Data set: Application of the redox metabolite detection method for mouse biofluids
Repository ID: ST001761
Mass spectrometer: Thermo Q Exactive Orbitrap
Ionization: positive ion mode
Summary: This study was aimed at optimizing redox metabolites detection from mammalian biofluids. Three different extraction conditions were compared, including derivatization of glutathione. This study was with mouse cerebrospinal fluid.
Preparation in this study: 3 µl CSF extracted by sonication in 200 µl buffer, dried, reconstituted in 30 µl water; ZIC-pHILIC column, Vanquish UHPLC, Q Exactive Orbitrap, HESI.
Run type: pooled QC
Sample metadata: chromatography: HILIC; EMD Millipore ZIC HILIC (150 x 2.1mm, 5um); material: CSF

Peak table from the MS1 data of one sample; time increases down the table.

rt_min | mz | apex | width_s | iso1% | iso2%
9.75 | 123.080 | 2.5e4 | 70 | - | -
9.75 | 314.147 | 2.4e4 | 25 | - | -
9.75 | 223.064 | 2.3e4 | 29 | - | -
9.75 | 236.897 | 1.8e4 | 18 | - | -
9.75 | 319.284 | 1.8e4 | 15 | - | -
9.75 | 262.165 | 1.7e4 | 15 | - | -
9.75 | 254.175 | 1.7e4 | 23 | - | -
9.77 | 268.893 | 3.5e4 | 30 | - | -
9.77 | 685.202 | 3.0e4 | 70 | - | -
9.77 | 436.303 | 2.8e4 | 14 | - | -
9.77 | 103.131 | 2.8e4 | 46 | - | -
9.77 | 180.102 | 2.1e4 | 11 | - | -
9.77 | 236.113 | 2.0e4 | 17 | - | -
9.77 | 833.239 | 1.6e4 | 11 | - | -
9.80 | 121.966 | 2.0e4 | 12 | - | -
9.80 | 187.097 | 1.7e4 | 15 | - | -
9.80 | 235.154 | 1.6e4 | 15 | - | -
9.82 | 226.936 | 3.6e4 | 41 | - | -
9.82 | 273.253 | 2.4e4 | 8 | - | -
9.82 | 170.118 | 2.4e4 | 47 | - | -
9.82 | 173.154 | 2.2e4 | 23 | - | -
9.82 | 73.076 | 2.1e4 | 21 | - | -
9.82 | 195.138 | 2.1e4 | 21 | - | -
9.82 | 121.101 | 1.9e4 | 14 | - | -
9.82 | 127.112 | 1.9e4 | 18 | - | -
9.85 | 198.085 | 4.0e4 | 16 | - | -
9.85 | 760.219 | 2.4e4 | 25 | - | -
9.85 | 218.895 | 2.4e4 | 18 | - | -
9.85 | 293.174 | 2.4e4 | 20 | - | -
9.85 | 141.102 | 2.0e4 | 11 | - | -
9.85 | 111.117 | 1.8e4 | 9 | - | -
9.87 | 184.073 | 3.3e4 | 14 | - | -
9.87 | 291.253 | 2.3e4 | 13 | - | -
9.87 | 139.055 | 2.3e4 | 8 | - | -
9.87 | 220.182 | 2.2e4 | 53 | - | -
9.87 | 79.021 | 2.1e4 | 21 | - | -
9.87 | 156.102 | 2.1e4 | 29 | - | -
9.87 | 136.076 | 2.0e4 | 12 | - | -
9.87 | 215.164 | 2.0e4 | 22 | - | -
9.90 | 197.008 | 2.9e4 | 36 | - | -
9.90 | 191.128 | 2.4e4 | 8 | - | -
9.90 | 197.154 | 2.3e4 | 15 | - | -
9.90 | 127.075 | 2.2e4 | 32 | - | -
9.90 | 220.133 | 2.2e4 | 11 | - | -
9.90 | 229.199 | 1.7e4 | 8 | - | -
9.92 | 185.117 | 2.7e4 | 31 | - | -
9.92 | 115.075 | 2.4e4 | 12 | - | -
9.92 | 153.139 | 2.3e4 | 63 | - | -
9.92 | 198.001 | 1.8e4 | 6 | - | -
9.95 | 168.138 | 3.1e4 | 50 | - | -
9.95 | 212.164 | 2.5e4 | 14 | - | -
9.95 | 166.046 | 2.2e4 | 27 | - | -
9.97 | 225.196 | 3.2e4 | 299 | - | -
9.97 | 598.000 | 3.1e4 | 21 | - | -
10.00 | 180.044 | 2.6e4 | 46 | - | -
10.03 | 140.118 | 3.4e4 | 318 | - | -
10.03 | 129.102 | 2.6e4 | 75 | - | -
10.03 | 258.980 | 2.5e4 | 19 | - | -
10.03 | 120.089 | 2.4e4 | 19 | - | -
10.03 | 135.081 | 2.2e4 | 9 | - | -
10.03 | 89.107 | 2.1e4 | 12 | - | -
10.03 | 118.123 | 1.7e4 | 11 | - | -
10.07 | 269.044 | 3.9e4 | 28 | - | -
10.07 | 183.102 | 3.3e4 | 55 | - | -
10.07 | 188.129 | 3.3e4 | 70 | - | -
10.07 | 686.200 | 1.8e4 | 16 | - | -
10.11 | 212.043 | 3.4e4 | 11 | - | -
10.11 | 276.978 | 2.7e4 | 26 | - | -
10.11 | 111.055 | 2.6e4 | 38 | - | -
10.11 | 191.128 | 2.4e4 | 15 | - | -
10.11 | 223.064 | 2.0e4 | 11 | - | -
10.11 | 157.086 | 1.6e4 | 9 | - | -
10.14 | 250.000 | 3.8e4 | 37 | - | -
10.14 | 141.091 | 3.3e4 | 9 | - | -
10.14 | 422.338 | 2.5e4 | 13 | - | -
10.14 | 228.018 | 2.5e4 | 17 | - | -
10.14 | 186.160 | 2.4e4 | 9 | - | -
10.14 | 140.082 | 2.2e4 | 9 | - | -
10.14 | 256.030 | 2.1e4 | 11 | - | -
10.14 | 232.988 | 2.0e4 | 9 | - | -
10.14 | 126.055 | 1.6e4 | 18 | - | -
10.18 | 292.955 | 4.0e4 | 32 | - | -
10.18 | 270.982 | 3.0e4 | 11 | - | -
10.18 | 367.012 | 2.8e4 | 13 | - | -
10.18 | 132.077 | 2.4e4 | 11 | - | -
10.18 | 142.134 | 2.3e4 | 13 | - | -
10.18 | 144.066 | 1.9e4 | 15 | - | -
10.22 | 125.038 | 3.7e4 | 40 | - | -
10.22 | 234.022 | 3.5e4 | 28 | - | -
10.22 | 253.067 | 3.1e4 | 22 | - | -
10.22 | 436.959 | 2.3e4 | 9 | - | -
10.22 | 200.201 | 2.1e4 | 11 | - | -
10.25 | 431.384 | 3.4e4 | 78 | - | -
10.25 | 124.112 | 3.3e4 | 15 | - | -
10.25 | 493.408 | 3.2e4 | 13 | - | -
10.25 | 238.180 | 3.0e4 | 24 | - | -
10.25 | 154.097 | 2.6e4 | 9 | - | -
10.25 | 533.387 | 2.4e4 | 11 | - | -
10.25 | 261.121 | 2.4e4 | 24 | - | -
10.25 | 432.238 | 2.4e4 | 11 | - | -
